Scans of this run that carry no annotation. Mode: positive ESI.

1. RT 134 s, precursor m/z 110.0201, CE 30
Mass	INTENSITY [%]
97.0096	4
96.0094	4
88.0042	13
87.0041	100
86.0065	4
77.9988	37
42.0339	17

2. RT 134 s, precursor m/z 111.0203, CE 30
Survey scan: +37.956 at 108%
Mass	INTENSITY [%]
97.0096	10
96.0094	4
89.0019	9
88.0043	37
87.0041	100
78.9989	4
77.9988	36
42.0339	23

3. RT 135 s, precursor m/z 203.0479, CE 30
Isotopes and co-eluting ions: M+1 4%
Mass	INTENSITY [%]
157.0425	17
156.0390	100
118.0653	3

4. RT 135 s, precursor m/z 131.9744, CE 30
Mass	INTENSITY [%]
125.9615	6
113.9640	10
107.9505	14
90.9476	3
89.9398	21
88.0046	4
87.0994	3
86.0965	100
72.9373	10
71.9294	7
55.9537	2
44.0496	4

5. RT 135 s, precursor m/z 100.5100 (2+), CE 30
Mass	INTENSITY [%]
106.7106	13
88.0231	18
88.0042	27
83.0071	15
79.0179	100
70.0126	25
67.5102	17
59.0605	55

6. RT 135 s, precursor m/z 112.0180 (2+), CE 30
Mass	INTENSITY [%]
135.9705	5
133.9745	9
115.9641	12
100.5101	23
100.0119	6
99.5123	33
98.0073	16
97.0096	27
90.5070	6
89.0020	58
88.5029	20
88.0043	100
78.9989	10
70.9420	6

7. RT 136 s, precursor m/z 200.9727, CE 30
Mass	INTENSITY [%]
156.0390	30
155.0454	13
154.0420	100
118.0652	3

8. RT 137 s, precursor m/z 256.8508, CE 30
Mass	INTENSITY [%]
244.2779	36
228.8435	35
224.8325	41
202.1086	42
143.0949	100
123.1171	44
66.9530	33
57.0701	47

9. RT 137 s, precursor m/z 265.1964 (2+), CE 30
Mass	INTENSITY [%]
461.8660	23
434.4625	19
346.2213	52
297.6336	20
154.8236	22
123.1167	42
105.2887	20
102.0918	100
81.3168	20
75.2779	18
62.0601	39

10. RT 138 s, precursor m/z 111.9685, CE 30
Mass	INTENSITY [%]
111.9685	2
108.0201	3
101.0112	2
100.0123	5
98.0073	17
97.0096	33
90.0007	4
89.0020	47
88.9525	3
88.0043	100
79.9965	2
78.9989	6
70.9419	2
42.0339	16

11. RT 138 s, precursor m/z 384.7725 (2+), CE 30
Mass	INTENSITY [%]
634.5219	33
580.8788	34
482.4716	38
335.2285	51
334.7290	100
284.6850	63
234.1779	38
193.1395	39
193.0285	35
122.9640	36
101.2151	33

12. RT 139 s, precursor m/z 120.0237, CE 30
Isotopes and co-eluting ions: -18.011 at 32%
Mass	INTENSITY [%]
120.0241	100
100.9428	20
74.0602	19

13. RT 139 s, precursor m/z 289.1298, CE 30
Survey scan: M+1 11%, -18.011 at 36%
Mass	INTENSITY [%]
270.1596	19
253.1096	26
246.9631	22
229.0963	100
223.7953	18
144.0199	22
89.0777	19

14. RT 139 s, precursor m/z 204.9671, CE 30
Mass	INTENSITY [%]
149.0233	100
114.9717	26
98.2887	14
64.4060	15
62.8845	16
54.3188	16

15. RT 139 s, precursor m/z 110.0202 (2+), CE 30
Mass	INTENSITY [%]
131.9744	10
113.9639	19
99.5124	4
98.5122	14
97.0097	4
96.0095	4
89.5069	9
88.0043	12
87.5055	6
87.0041	100
86.0065	3
77.9989	36

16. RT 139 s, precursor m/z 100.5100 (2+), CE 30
Mass	INTENSITY [%]
147.9577	16
144.9548	16
134.4017	15
88.0044	16
79.0180	100
70.0126	35
59.0607	67
55.0544	18

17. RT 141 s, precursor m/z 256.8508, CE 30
Mass	INTENSITY [%]
245.1524	46
202.1078	100
148.9099	62
143.0938	94
123.1173	88
57.0699	58

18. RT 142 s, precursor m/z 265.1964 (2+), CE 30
Mass	INTENSITY [%]
346.2238	52
306.0946	14
265.1953	15
164.6096	26
123.1172	32
102.0913	100
67.6852	14
66.3909	14
62.0601	17

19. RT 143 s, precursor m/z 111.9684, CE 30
Mass	INTENSITY [%]
111.9688	2
101.0115	3
100.0117	3
98.0073	17
97.0097	28
90.0007	4
89.0020	53
88.9527	2
88.0043	100
79.9968	3
78.9988	7
70.9419	5
42.0339	20

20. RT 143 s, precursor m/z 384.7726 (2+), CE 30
Mass	INTENSITY [%]
681.2904	34
485.2909	34
384.7735	34
334.7293	100
284.6828	50
243.8844	30
234.1778	51
123.1175	43
102.0916	57

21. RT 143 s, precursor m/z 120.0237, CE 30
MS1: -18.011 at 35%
Mass	INTENSITY [%]
120.0236	100
102.0131	20
60.0057	20

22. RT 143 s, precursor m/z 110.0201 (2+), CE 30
Mass	INTENSITY [%]
131.9744	10
113.9638	20
99.5124	5
98.5122	14
97.0097	3
96.0094	3
89.5069	9
88.0043	12
87.5054	6
87.0041	100
86.0065	4
77.9988	36

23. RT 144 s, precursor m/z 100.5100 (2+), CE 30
Mass	INTENSITY [%]
88.0233	28
83.0127	21
79.0179	100
70.0131	24
59.8828	19
59.0606	88

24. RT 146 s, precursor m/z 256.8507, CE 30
Mass	INTENSITY [%]
242.9083	47
202.1088	70
143.0949	100
102.0914	78
85.0654	70
61.0317	45
57.0701	87

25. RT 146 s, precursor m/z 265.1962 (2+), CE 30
Mass	INTENSITY [%]
404.3685	17
404.2968	16
346.2232	30
213.6400	17
164.6106	22
148.9146	18
146.2684	17
142.3424	15
138.2431	16
123.1174	32
102.0917	100
62.3992	18
62.0602	35

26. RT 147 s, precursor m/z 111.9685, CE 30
Mass	INTENSITY [%]
111.9685	2
100.0118	4
98.0073	15
97.0096	33
90.0004	4
89.0020	47
88.9526	2
88.0043	100
79.9968	4
78.9991	8
70.9421	5
42.0339	20

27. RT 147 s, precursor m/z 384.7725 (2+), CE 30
Mass	INTENSITY [%]
678.1349	36
384.7703	43
369.0281	38
335.2294	43
334.7281	50
284.6848	61
234.1791	57
227.8685	36
202.1080	49
102.0917	100

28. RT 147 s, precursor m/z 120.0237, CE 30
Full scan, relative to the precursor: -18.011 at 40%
Mass	INTENSITY [%]
120.0240	100
81.6960	26

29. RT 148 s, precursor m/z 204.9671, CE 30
Mass	INTENSITY [%]
149.0242	100
112.0978	18
92.5232	18
84.3352	18
66.0760	16
65.6684	18
48.1342	16

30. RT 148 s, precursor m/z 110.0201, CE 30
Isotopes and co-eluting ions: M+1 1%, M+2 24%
Mass	INTENSITY [%]
97.0096	3
96.0094	4
88.0043	13
87.0041	100
86.0065	4
77.9988	37
42.0339	18

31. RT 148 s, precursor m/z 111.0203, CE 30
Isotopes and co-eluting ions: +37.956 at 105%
Mass	INTENSITY [%]
98.0074	2
97.0096	9
96.0094	5
89.0020	9
88.0043	35
87.0041	100
78.9989	3
77.9988	35
42.0339	22

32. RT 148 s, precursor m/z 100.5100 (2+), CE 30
Mass	INTENSITY [%]
169.3072	20
88.0235	31
88.0047	20
83.0128	21
79.0180	100
77.2186	18
70.0128	40
59.0604	87
56.9652	25
55.0541	22
52.2426	20

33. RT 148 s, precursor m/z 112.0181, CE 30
Mass	INTENSITY [%]
100.0120	5
98.0075	15
97.0097	29
91.0067	2
90.0008	5
89.0021	56
88.0043	100
79.9969	3
78.9990	5
70.9418	6
42.0339	19

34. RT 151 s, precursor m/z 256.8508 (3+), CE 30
Mass	INTENSITY [%]
422.6115	42
345.2403	51
302.1959	45
245.1489	68
202.1083	80
193.1394	75
186.9784	32
148.6911	35
143.0946	83
134.4390	31
123.1174	100
102.0918	81
93.0656	32
85.0649	43

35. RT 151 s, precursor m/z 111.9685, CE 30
Mass	INTENSITY [%]
100.0131	4
98.0073	17
97.0096	31
90.0009	4
89.0020	44
88.0043	100
79.9969	3
78.9988	8
70.9418	5
42.0339	19

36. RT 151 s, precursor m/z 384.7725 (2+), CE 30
Mass	INTENSITY [%]
485.2815	37
334.7286	91
284.1859	37
234.1790	61
184.1347	26
135.3795	22
123.1174	40
102.0918	100

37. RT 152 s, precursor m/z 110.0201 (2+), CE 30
Mass	INTENSITY [%]
131.9744	10
113.9638	19
99.5123	5
98.5121	14
97.0097	3
96.0095	4
89.5068	10
88.0043	13
87.5055	6
87.0041	100
86.0065	3
77.9988	35

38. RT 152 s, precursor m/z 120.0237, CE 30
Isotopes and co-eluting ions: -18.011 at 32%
Mass	INTENSITY [%]
120.0237	100
99.7639	21
86.1623	23
44.4272	23

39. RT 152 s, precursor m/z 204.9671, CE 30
Mass	INTENSITY [%]
155.1569	16
149.0233	100
114.9718	20
98.3107	17

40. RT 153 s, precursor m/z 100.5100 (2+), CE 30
Mass	INTENSITY [%]
175.1933	21
153.0349	19
88.0238	30
88.0043	21
79.7276	22
79.0180	93
70.0129	35
59.0605	100
56.9650	32
55.0545	27

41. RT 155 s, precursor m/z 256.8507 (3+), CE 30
Mass	INTENSITY [%]
345.2380	34
302.1969	81
245.1496	27
227.1406	14
202.1073	100
193.6408	17
193.1387	80
145.0501	19
143.0941	80
123.1169	100
123.0791	14
102.0915	97
85.0648	27
81.0700	41

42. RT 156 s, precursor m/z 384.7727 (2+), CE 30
Mass	INTENSITY [%]
585.3726	36
485.2840	32
445.2687	16
384.7716	46
334.7288	62
284.1851	19
278.7732	15
234.1776	36
227.3260	16
218.5797	17
202.1079	25
123.1173	31
102.0915	100

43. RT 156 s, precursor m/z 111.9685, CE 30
Mass	INTENSITY [%]
100.0126	4
98.0073	12
97.0097	24
90.0009	3
89.0020	47
88.0043	100
79.9968	4
78.9990	9
70.9419	6
42.0339	18

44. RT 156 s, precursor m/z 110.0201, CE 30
Mass	INTENSITY [%]
97.0097	3
96.0094	4
88.0043	12
87.0041	100
86.0065	3
77.9988	37
42.0339	16

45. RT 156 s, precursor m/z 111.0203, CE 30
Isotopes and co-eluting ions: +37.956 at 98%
Mass	INTENSITY [%]
98.0074	3
97.0096	9
96.0095	4
89.0020	9
88.0043	36
87.0041	100
78.9989	4
77.9988	37
42.0339	22

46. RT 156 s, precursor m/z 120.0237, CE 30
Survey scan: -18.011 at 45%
Mass	INTENSITY [%]
120.0238	100
97.0079	26
46.9373	20

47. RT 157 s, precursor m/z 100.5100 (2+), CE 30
Mass	INTENSITY [%]
88.0231	24
81.2589	21
79.9248	26
79.0181	100
71.3491	22
70.0128	63
67.5102	36
59.0605	86
57.8454	22
56.9651	32

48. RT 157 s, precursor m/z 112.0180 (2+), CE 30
Mass	INTENSITY [%]
138.9801	6
133.9749	9
117.9601	6
115.9643	12
100.5100	24
99.5124	33
98.0074	19
97.0096	31
89.0020	61
88.5030	22
88.0043	100
79.9966	6
78.9989	8
70.9419	7

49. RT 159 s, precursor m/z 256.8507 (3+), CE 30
Mass	INTENSITY [%]
345.2392	30
302.1963	80
245.1496	25
234.1772	24
202.1078	93
193.6396	19
193.1387	85
145.0502	17
143.0943	83
123.1169	98
114.5654	15
102.0915	100
85.0649	28
81.0699	34

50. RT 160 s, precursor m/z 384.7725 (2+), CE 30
Mass	INTENSITY [%]
585.3752	26
508.6771	11
485.2864	18
384.7743	14
335.2315	18
334.7281	43
284.1865	13
234.1768	23
202.1074	24
193.1387	20
184.1704	13
123.1173	23
102.0913	100
84.0807	11

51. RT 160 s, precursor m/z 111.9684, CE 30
Mass	INTENSITY [%]
111.9686	3
100.0136	4
98.0072	14
97.0096	32
90.0008	5
89.0020	48
88.0043	100
79.9970	3
78.9991	8
70.9419	5
42.0339	19

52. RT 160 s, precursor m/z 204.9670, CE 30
Mass	INTENSITY [%]
149.0237	100
145.1129	20
114.9719	25
77.9164	19

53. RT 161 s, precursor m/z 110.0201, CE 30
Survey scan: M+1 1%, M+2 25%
Mass	INTENSITY [%]
110.0202	7
107.0198	3
98.0145	3
97.0096	3
88.0043	14
87.0041	100
86.0065	4
77.9988	44
68.9934	2
42.0339	17

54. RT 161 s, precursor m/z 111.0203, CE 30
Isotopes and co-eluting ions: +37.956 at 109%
Mass	INTENSITY [%]
98.0074	3
97.0096	9
96.0094	3
89.0020	9
88.0043	33
87.0042	100
78.9988	2
77.9989	32
42.0339	20

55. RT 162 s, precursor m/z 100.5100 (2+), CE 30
Mass	INTENSITY [%]
124.2329	17
116.8233	19
102.7297	19
95.1603	19
88.0234	27
79.0182	71
77.4822	19
70.0127	26
59.0603	100
56.9650	32
55.0544	29

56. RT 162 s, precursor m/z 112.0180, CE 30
Mass	INTENSITY [%]
100.0126	4
98.0075	19
97.0096	27
90.0001	5
89.0020	56
88.9525	3
88.0043	100
79.9968	4
78.9990	8
70.9419	5
42.0339	22

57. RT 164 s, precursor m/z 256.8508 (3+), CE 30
Mass	INTENSITY [%]
345.2397	37
302.1967	74
245.1497	22
234.1777	21
202.1078	95
193.6399	17
193.1388	100
164.6102	14
145.0495	18
143.0943	65
123.1171	95
102.0916	99
85.0650	26
81.0700	38

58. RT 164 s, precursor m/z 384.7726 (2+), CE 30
Mass	INTENSITY [%]
628.4210	11
586.3776	11
585.3752	38
485.2878	31
384.7717	24
334.7265	44
302.1974	10
234.1773	26
202.1074	26
193.1387	12
184.1700	22
123.1172	41
102.0916	100
84.0808	13

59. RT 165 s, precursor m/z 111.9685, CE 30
Mass	INTENSITY [%]
111.9685	2
100.0123	3
99.0059	2
98.0074	16
97.0097	32
90.0010	3
89.0021	47
88.0043	100
79.9971	3
78.9991	5
70.9420	4
42.0340	18

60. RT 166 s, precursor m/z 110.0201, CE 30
Mass	INTENSITY [%]
97.0096	3
96.0095	4
88.0042	12
87.0041	100
86.0065	4
77.9988	34
42.0339	17

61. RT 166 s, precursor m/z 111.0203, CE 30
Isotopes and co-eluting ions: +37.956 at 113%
Mass	INTENSITY [%]
98.0073	2
97.0096	9
96.0094	4
89.0020	8
88.0043	34
87.0041	100
78.9988	3
77.9988	33
42.0339	19

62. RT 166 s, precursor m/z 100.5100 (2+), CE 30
Mass	INTENSITY [%]
192.2191	15
126.7054	17
121.4708	17
102.0538	20
88.0236	20
79.0180	100
70.0127	23
59.0605	78
56.7480	15
55.0296	17

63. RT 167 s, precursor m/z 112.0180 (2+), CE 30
Mass	INTENSITY [%]
135.9703	6
133.9749	6
117.9597	6
115.9642	9
100.5101	21
99.5124	36
98.0072	16
97.0097	24
90.5070	5
89.0020	58
88.5028	19
88.0043	100
78.9988	6
70.9418	6

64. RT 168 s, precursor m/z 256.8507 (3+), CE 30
Mass	INTENSITY [%]
345.2391	33
302.1967	72
245.1499	25
234.1779	24
202.1077	88
193.6394	20
193.1386	88
162.0760	16
145.0495	15
143.0942	76
123.1170	98
102.0915	100
85.0648	29
81.0700	39

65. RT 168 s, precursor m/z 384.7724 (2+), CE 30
Mass	INTENSITY [%]
585.3732	42
485.2863	26
384.7733	25
335.2311	17
334.7263	36
302.1956	11
284.1877	14
234.6818	9
234.1792	25
202.1076	29
193.1396	10
184.1689	17
123.1174	30
102.0915	100

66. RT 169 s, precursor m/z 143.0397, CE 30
Mass	INTENSITY [%]
131.9745	5
125.0232	8
120.0237	100
118.9676	4
113.9638	43
102.0132	13
101.0707	5
98.0599	5
97.9690	6
97.0079	9
84.9596	4
78.9972	6
60.0444	4
56.9424	8

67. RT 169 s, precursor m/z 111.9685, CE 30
Mass	INTENSITY [%]
100.0127	3
98.0073	14
97.0096	32
90.0010	3
89.0020	47
88.9528	2
88.0043	100
79.9966	4
78.9990	6
70.9419	4
42.0339	20

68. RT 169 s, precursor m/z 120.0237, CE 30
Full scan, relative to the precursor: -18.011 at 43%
Mass	INTENSITY [%]
120.0811	19
120.0553	21
120.0242	34
119.0904	100

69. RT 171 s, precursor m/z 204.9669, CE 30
Mass	INTENSITY [%]
149.0235	100
136.1277	16
72.3210	19
63.2466	17

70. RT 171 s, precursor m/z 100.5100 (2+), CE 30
Mass	INTENSITY [%]
137.1671	22
119.4965	21
96.4714	20
96.2516	21
79.0181	93
78.9108	24
76.3469	19
70.0129	27
59.0604	100
49.8131	21
48.5551	23
46.9701	19

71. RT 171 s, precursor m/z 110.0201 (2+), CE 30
Mass	INTENSITY [%]
131.9743	11
113.9638	20
99.5123	4
98.5121	15
97.0095	3
96.0094	4
89.5068	10
88.0042	11
87.5053	5
87.0041	100
86.0065	4
77.9988	37

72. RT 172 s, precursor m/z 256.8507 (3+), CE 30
Mass	INTENSITY [%]
345.2386	34
324.2195	15
302.1965	71
245.1505	21
234.1784	29
202.1078	97
193.6405	20
193.1386	90
145.0496	20
143.0943	57
123.1169	97
102.0915	100
85.0649	23
81.0700	36

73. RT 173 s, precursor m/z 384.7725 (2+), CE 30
Mass	INTENSITY [%]
586.3761	11
585.3777	34
485.2853	20
384.7741	26
335.2267	10
334.7279	31
284.1866	19
234.6802	9
234.1775	25
202.1089	23
184.1695	24
123.1171	33
102.0915	100
81.0700	9

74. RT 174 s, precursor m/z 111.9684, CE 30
Mass	INTENSITY [%]
100.0125	3
98.0073	12
97.0096	33
90.0007	4
89.0020	54
88.0043	100
79.9971	3
78.9989	8
70.9419	5
42.0339	20

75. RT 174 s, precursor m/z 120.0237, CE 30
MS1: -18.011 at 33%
Mass	INTENSITY [%]
120.0907	15
120.0807	27
120.0237	46
119.0900	100

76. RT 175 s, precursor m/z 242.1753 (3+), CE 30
Mass	INTENSITY [%]
231.8987	58
213.8878	48
171.1270	76
123.1173	100
92.4722	47

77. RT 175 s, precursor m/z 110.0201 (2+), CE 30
Mass	INTENSITY [%]
131.9744	10
113.9638	19
99.5123	5
98.5121	14
97.0096	3
96.0095	4
89.5068	10
88.0043	11
87.5054	6
87.0041	100
86.0065	4
77.9988	34

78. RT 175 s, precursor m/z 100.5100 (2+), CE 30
Mass	INTENSITY [%]
200.0373	22
186.3690	23
150.4078	22
112.1133	24
88.0232	37
88.0042	26
85.5546	21
83.0139	22
81.3136	24
79.0180	94
78.1616	21
70.0130	36
67.6747	23
59.0603	100

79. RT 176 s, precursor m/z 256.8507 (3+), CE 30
Mass	INTENSITY [%]
345.2390	34
302.1968	70
245.1499	27
234.1776	23
202.1077	98
193.6409	16
193.1387	93
145.0496	17
143.0942	66
123.1170	100
114.5652	15
102.0915	99
85.0649	25
81.0698	38

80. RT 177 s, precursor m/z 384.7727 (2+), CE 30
Mass	INTENSITY [%]
586.3773	8
585.3718	28
492.6445	8
485.2844	18
384.7740	24
335.2276	8
334.7291	27
284.1855	16
234.1786	24
202.1069	35
193.1396	13
184.1700	13
123.1165	30
102.0914	100

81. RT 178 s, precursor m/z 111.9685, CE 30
Mass	INTENSITY [%]
100.0123	3
98.0073	14
97.0096	29
90.0006	4
89.0020	44
88.0043	100
79.9968	3
78.9988	6
70.9420	5
42.0339	17

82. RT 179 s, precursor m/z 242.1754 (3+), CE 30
Mass	INTENSITY [%]
202.1080	100
171.1257	96
123.1171	85
119.6223	50
111.4032	48
83.7673	54

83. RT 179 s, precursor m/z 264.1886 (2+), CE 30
Mass	INTENSITY [%]
470.3300	36
144.1020	81
138.4192	36
113.1072	41
102.0915	100
87.0441	48
78.7237	37

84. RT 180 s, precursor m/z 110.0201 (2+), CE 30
Mass	INTENSITY [%]
131.9744	10
113.9639	21
99.5124	4
98.5121	15
97.0097	3
96.0095	4
89.5069	10
88.0043	12
87.5056	5
87.0042	100
86.0066	4
77.9989	37

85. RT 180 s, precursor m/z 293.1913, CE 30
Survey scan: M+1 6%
Mass	INTENSITY [%]
228.0139	32
202.1084	75
193.1389	66
123.1168	56
102.0916	100
75.9907	35

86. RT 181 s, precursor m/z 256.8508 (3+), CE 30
Mass	INTENSITY [%]
345.2386	29
302.1967	63
245.1502	21
234.1782	15
202.1078	100
193.6405	18
193.1388	91
162.0756	13
145.0499	17
143.0942	63
123.1171	92
102.0915	88
85.0650	20
81.0700	32

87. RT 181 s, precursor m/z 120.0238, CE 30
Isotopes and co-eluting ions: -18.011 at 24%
Mass	INTENSITY [%]
120.0240	100
47.0597	28
46.0123	32

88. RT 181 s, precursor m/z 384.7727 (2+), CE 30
Mass	INTENSITY [%]
586.3803	10
585.3765	27
485.2873	17
384.7756	9
335.2307	17
334.7273	43
285.1845	14
284.1864	17
234.1782	15
202.1083	27
193.1393	9
184.1705	21
123.1166	30
102.0915	100

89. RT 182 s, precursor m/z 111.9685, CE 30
Mass	INTENSITY [%]
98.0072	15
97.0097	33
90.0009	3
89.0020	47
88.0043	100
79.9970	3
78.9988	6
70.9419	6
42.0339	20

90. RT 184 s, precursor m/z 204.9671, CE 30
Mass	INTENSITY [%]
149.0238	100
133.1973	15
122.3252	18
114.9715	21
90.4076	16
50.7031	16
49.2048	17
46.9011	16

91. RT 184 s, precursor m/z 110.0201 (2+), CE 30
Mass	INTENSITY [%]
131.9743	11
113.9637	20
99.5123	5
98.5121	13
97.0094	3
96.0093	4
89.5067	10
88.0042	10
87.5054	5
87.0040	100
86.0064	3
77.9988	39

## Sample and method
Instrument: Thermo Orbitrap Exploris 120
Study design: Psychrophilic and thermophilic bacterial isolates from raw cow milk were re-inoculated into sterilized milk to profile their metabolites. The study asks how the two groups differ in metabolic signatures relevant to milk spoilage and safety. Each isolate has one run per ion mode.
Treatment: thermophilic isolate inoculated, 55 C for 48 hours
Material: sterilized milk culture
Method: positive ion mode
Group: thermophile
Strain: isolate CR2
Data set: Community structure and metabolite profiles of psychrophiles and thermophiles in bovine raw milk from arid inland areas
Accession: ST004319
